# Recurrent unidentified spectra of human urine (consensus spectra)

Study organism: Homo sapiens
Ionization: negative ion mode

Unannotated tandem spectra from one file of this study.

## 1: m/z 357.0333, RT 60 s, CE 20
M/Z | 167.0209 | 357.0316
RA | 100.0 | 3.7

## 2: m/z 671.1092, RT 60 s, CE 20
M/Z | 167.0210 | 335.0497
RA | 100.0 | 41.3

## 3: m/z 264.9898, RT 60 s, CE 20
M/Z | 96.9600
RA | 100.0

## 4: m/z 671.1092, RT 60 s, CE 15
M/Z | 167.0210 | 335.0497
RA | 42.4 | 100.0

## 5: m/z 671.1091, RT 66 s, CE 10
M/Z | 167.0209 | 335.0497
RA | 8.6 | 100.0

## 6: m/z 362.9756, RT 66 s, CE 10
M/Z | 167.0205 | 168.0241 | 194.9460 | 264.9978 | 266.0017
RA | 100.0 | 4.6 | 4.9 | 97.7 | 4.6

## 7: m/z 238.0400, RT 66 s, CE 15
M/Z | 124.0073 | 238.0393
RA | 47.6 | 100.0

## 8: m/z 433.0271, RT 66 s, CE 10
M/Z | 167.0205 | 335.0492 | 336.0522
RA | 43.2 | 100.0 | 10.1

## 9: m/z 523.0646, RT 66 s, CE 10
M/Z | 355.0351 | 356.0381
RA | 100.0 | 10.5

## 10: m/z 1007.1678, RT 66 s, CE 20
M/Z | 167.0210 | 335.0498 | 336.0527
RA | 31.6 | 100.0 | 5.1

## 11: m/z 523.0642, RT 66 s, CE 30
M/Z | 241.9756 | 242.9815 | 355.0347
RA | 100.0 | 8.3 | 16.3

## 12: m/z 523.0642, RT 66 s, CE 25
M/Z | 241.9756 | 242.9801 | 355.0347 | 356.0376
RA | 100.0 | 7.0 | 56.9 | 6.2

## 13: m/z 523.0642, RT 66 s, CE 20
M/Z | 241.9756 | 355.0346 | 356.0377
RA | 47.1 | 100.0 | 10.6

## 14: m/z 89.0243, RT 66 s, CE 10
M/Z | 60.9929 | 87.0088 | 89.0242
RA | 1.0 | 0.6 | 100.0

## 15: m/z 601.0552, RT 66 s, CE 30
M/Z | 167.0197 | 168.0230 | 175.0235
RA | 100.0 | 3.4 | 3.1

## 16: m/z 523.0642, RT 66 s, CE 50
M/Z | 162.0185 | 241.9755 | 242.9834
RA | 100.0 | 100.0 | 27.2

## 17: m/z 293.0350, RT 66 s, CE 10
M/Z | 165.0556 | 195.0388 | 203.0020 | 249.0494 | 293.0341
RA | 1.3 | 0.7 | 0.5 | 0.6 | 100.0

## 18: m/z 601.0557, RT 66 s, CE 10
M/Z | 167.0200 | 335.0488 | 336.0518
RA | 6.4 | 100.0 | 8.0

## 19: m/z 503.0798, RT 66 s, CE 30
M/Z | 167.0210
RA | 100.0

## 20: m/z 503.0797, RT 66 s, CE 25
M/Z | 167.0210
RA | 100.0

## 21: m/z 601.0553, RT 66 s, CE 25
M/Z | 167.0197 | 168.0230 | 175.0235 | 335.0484
RA | 100.0 | 3.1 | 4.5 | 14.6

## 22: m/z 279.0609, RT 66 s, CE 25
M/Z | 96.9600 | 128.0352
RA | 3.3 | 100.0

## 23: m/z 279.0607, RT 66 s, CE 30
M/Z | 128.0349
RA | 100.0

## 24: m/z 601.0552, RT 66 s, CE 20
M/Z | 167.0197 | 168.0232 | 175.0233 | 335.0484 | 336.0514 | 439.0957
RA | 100.0 | 3.1 | 5.6 | 77.6 | 6.5 | 5.8

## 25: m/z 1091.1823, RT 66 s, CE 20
M/Z | 167.0210 | 335.0498 | 336.0527
RA | 37.3 | 100.0 | 6.1

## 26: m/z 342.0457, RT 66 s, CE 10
M/Z | 191.0198 | 213.0018 | 342.0464
RA | 100.0 | 8.2 | 23.1

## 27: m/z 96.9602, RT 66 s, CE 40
M/Z | 78.9590 | 79.9573 | 96.9600
RA | 24.8 | 100.0 | 84.1

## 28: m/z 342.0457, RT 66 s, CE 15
M/Z | 111.0087 | 191.0198 | 213.0018 | 342.0477
RA | 5.3 | 100.0 | 7.3 | 3.7

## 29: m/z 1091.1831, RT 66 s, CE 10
M/Z | 167.0209 | 335.0497 | 336.0526 | 503.0783
RA | 12.0 | 100.0 | 6.2 | 4.7

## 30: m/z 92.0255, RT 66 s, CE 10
M/Z | 65.0144 | 92.0253
RA | 7.2 | 100.0

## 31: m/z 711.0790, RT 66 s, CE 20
M/Z | 241.9753 | 355.0343 | 356.0372
RA | 17.6 | 100.0 | 9.4

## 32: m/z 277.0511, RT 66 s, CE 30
M/Z | 80.9651 | 165.0670 | 277.0503
RA | 100.0 | 5.3 | 10.1

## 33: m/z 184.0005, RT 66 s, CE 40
M/Z | 82.0296 | 97.0042 | 97.9882 | 99.9715 | 112.9991 | 140.9941
RA | 4.1 | 38.6 | 100.0 | 4.9 | 22.2 | 5.5

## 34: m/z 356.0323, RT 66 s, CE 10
M/Z | 188.0023
RA | 100.0

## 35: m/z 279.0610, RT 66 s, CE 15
M/Z | 128.0352 | 279.0604
RA | 100.0 | 66.3

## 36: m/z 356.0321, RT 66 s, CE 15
M/Z | 128.0352 | 188.0022
RA | 3.4 | 100.0

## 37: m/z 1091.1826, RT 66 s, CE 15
M/Z | 167.0211 | 335.0498 | 336.0527 | 503.0784
RA | 22.5 | 100.0 | 6.3 | 3.3

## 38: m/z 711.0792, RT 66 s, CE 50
M/Z | 162.0180 | 241.9751 | 242.9831
RA | 50.4 | 100.0 | 18.6

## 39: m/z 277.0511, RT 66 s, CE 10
M/Z | 80.9651 | 277.0503
RA | 2.0 | 100.0

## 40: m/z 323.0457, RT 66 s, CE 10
M/Z | 111.0086 | 173.0092 | 195.0663 | 206.9778 | 211.0014 | 212.9856 | 218.9886 | 233.0128 | 234.9729 | 243.0877 | 255.9537 | 278.9628 | 279.9905 | 323.0451
RA | 1.2 | 0.7 | 4.3 | 0.6 | 6.6 | 0.8 | 1.0 | 2.3 | 3.8 | 0.6 | 0.5 | 3.8 | 1.3 | 100.0

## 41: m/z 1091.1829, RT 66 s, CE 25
M/Z | 167.0210 | 335.0498 | 336.0527
RA | 65.2 | 100.0 | 6.1

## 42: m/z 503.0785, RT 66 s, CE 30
M/Z | 96.9600 | 111.0086 | 191.0197 | 195.0387 | 196.0228 | 249.0494 | 271.0574 | 293.0394 | 311.0501
RA | 3.6 | 15.8 | 45.2 | 12.6 | 4.3 | 11.0 | 7.3 | 50.6 | 100.0

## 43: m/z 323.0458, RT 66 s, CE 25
M/Z | 79.9573 | 96.9600 | 166.9465 | 195.0663 | 206.9779 | 211.0014 | 233.0127 | 234.9729 | 323.0444
RA | 8.4 | 3.1 | 4.7 | 100.0 | 6.5 | 14.6 | 5.5 | 11.9 | 10.4

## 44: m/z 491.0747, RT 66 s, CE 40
M/Z | 79.9572 | 96.9599 | 180.0427 | 195.0663 | 233.0125 | 323.0444
RA | 8.7 | 3.3 | 3.2 | 100.0 | 7.4 | 16.4

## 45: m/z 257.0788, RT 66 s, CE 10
M/Z | 128.0351
RA | 100.0

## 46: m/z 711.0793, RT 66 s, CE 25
M/Z | 241.9753 | 355.0343 | 356.0376
RA | 50.3 | 100.0 | 8.5

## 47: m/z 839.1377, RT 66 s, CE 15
M/Z | 167.0208 | 335.0495
RA | 7.9 | 100.0

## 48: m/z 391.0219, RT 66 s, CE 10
M/Z | 191.0197 | 222.9918 | 241.9765 | 257.9829 | 391.0249
RA | 6.6 | 100.0 | 4.8 | 3.3 | 8.7

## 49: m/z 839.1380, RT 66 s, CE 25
M/Z | 167.0209 | 335.0496
RA | 100.0 | 93.5

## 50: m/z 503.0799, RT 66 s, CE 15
M/Z | 167.0210 | 191.0197 | 311.0499 | 335.0500
RA | 56.5 | 20.2 | 100.0 | 20.2

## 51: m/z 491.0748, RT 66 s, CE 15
M/Z | 323.0444
RA | 100.0

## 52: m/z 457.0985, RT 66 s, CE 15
M/Z | 132.0302 | 191.0198 | 243.0627 | 271.0575 | 289.0681 | 323.9555 | 367.9450
RA | 3.3 | 65.3 | 5.3 | 100.0 | 75.3 | 6.5 | 3.3

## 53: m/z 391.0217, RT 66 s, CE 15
M/Z | 191.0197 | 222.9918 | 241.9765
RA | 4.3 | 100.0 | 5.8

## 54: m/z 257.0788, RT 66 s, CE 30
M/Z | 128.0352
RA | 100.0

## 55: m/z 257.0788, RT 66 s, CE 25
M/Z | 128.0352
RA | 100.0

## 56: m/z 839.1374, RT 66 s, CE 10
M/Z | 167.0208 | 335.0495 | 503.0778
RA | 5.7 | 100.0 | 3.7

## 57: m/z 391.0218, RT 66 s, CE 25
M/Z | 96.9599 | 111.0085 | 128.0351 | 191.0197 | 192.9812 | 222.9918 | 227.9973 | 241.9765
RA | 4.9 | 5.0 | 3.5 | 10.2 | 19.5 | 100.0 | 5.5 | 16.4

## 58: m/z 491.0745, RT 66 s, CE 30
M/Z | 79.9572 | 195.0663 | 233.0125 | 323.0444
RA | 3.8 | 50.3 | 12.5 | 100.0

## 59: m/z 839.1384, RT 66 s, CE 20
M/Z | 167.0209 | 335.0496
RA | 24.6 | 100.0

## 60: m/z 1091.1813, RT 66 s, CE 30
M/Z | 167.0211 | 168.0245 | 335.0499 | 336.0529
RA | 100.0 | 3.3 | 71.6 | 5.9

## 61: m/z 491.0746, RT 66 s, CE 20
M/Z | 323.0444
RA | 100.0

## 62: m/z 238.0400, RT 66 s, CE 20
M/Z | 124.0073 | 238.0393
RA | 100.0 | 59.5

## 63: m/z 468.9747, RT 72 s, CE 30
M/Z | 222.9919
RA | 100.0

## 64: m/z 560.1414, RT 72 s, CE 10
M/Z | 560.1399
RA | 100.0

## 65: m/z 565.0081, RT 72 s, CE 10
M/Z | 173.0091 | 222.9918 | 303.0099 | 328.9895 | 347.0003 | 369.0079 | 390.9898 | 565.0057
RA | 22.0 | 27.9 | 5.7 | 4.1 | 8.1 | 22.4 | 100.0 | 3.1

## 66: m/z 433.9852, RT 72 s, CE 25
M/Z | 128.0353 | 170.0459 | 188.0023 | 188.0564 | 222.9919
RA | 3.7 | 3.8 | 100.0 | 32.0 | 6.6

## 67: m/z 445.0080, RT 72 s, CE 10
M/Z | 129.0191 | 173.0091 | 249.0077 | 270.9900 | 356.9402 | 374.9411 | 400.9192 | 401.0163 | 418.9219 | 445.0060
RA | 7.3 | 100.0 | 43.2 | 9.2 | 5.1 | 10.5 | 12.7 | 57.7 | 3.3 | 63.1

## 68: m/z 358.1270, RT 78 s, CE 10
M/Z | 257.0782 | 296.1252 | 358.1259
RA | 7.2 | 0.5 | 100.0

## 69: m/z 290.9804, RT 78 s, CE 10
M/Z | 222.9919 | 290.9804
RA | 100.0 | 12.9

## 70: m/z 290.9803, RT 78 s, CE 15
M/Z | 222.9919
RA | 100.0

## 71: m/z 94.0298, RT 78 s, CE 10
M/Z | 93.0346 | 94.0297
RA | 0.9 | 100.0

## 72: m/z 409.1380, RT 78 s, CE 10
M/Z | 190.9655 | 409.1367
RA | 0.9 | 100.0

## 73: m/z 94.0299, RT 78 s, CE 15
M/Z | 66.0348 | 94.0297
RA | 0.9 | 100.0

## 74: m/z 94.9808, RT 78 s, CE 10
M/Z | 79.9572 | 94.9807
RA | 2.6 | 100.0

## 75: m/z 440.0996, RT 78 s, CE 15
M/Z | 222.9919
RA | 100.0

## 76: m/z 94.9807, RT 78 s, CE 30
M/Z | 79.9571 | 94.9806
RA | 100.0 | 76.1

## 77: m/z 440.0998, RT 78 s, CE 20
M/Z | 222.9919
RA | 100.0

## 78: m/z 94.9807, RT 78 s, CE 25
M/Z | 79.9571 | 94.9806
RA | 59.4 | 100.0

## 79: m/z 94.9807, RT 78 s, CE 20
M/Z | 79.9571 | 94.9806
RA | 24.4 | 100.0

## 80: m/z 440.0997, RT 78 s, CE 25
M/Z | 222.9919
RA | 100.0

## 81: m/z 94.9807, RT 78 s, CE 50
M/Z | 79.9571 | 94.9806
RA | 100.0 | 5.0

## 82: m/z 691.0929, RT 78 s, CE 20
M/Z | 222.9919 | 346.0717 | 467.0915
RA | 100.0 | 3.4 | 8.3

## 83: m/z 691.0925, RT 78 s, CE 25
M/Z | 222.9919 | 346.0717
RA | 100.0 | 5.3

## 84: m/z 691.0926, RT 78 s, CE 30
M/Z | 222.9919 | 346.0717
RA | 100.0 | 4.5

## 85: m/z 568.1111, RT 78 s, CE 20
M/Z | 222.9919
RA | 100.0

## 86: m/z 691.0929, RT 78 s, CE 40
M/Z | 79.9572 | 80.9651 | 96.9600 | 141.0192 | 143.0349 | 222.9919
RA | 5.7 | 10.8 | 3.1 | 3.1 | 3.4 | 100.0

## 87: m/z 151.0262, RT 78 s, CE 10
M/Z | 108.0203 | 151.0261
RA | 1.5 | 100.0

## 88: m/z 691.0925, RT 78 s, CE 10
M/Z | 222.9918 | 467.0914
RA | 100.0 | 39.6

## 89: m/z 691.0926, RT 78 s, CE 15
M/Z | 222.9919 | 467.0915
RA | 100.0 | 17.5

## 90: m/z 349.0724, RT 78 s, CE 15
M/Z | 80.9651 | 117.0193 | 237.0883 | 280.9841 | 297.0925 | 315.1031 | 331.0804 | 349.0711
RA | 0.7 | 1.0 | 1.9 | 1.0 | 1.8 | 1.9 | 0.8 | 100.0

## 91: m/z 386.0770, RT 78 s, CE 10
M/Z | 124.9907 | 261.0725 | 386.0764
RA | 100.0 | 14.3 | 9.1
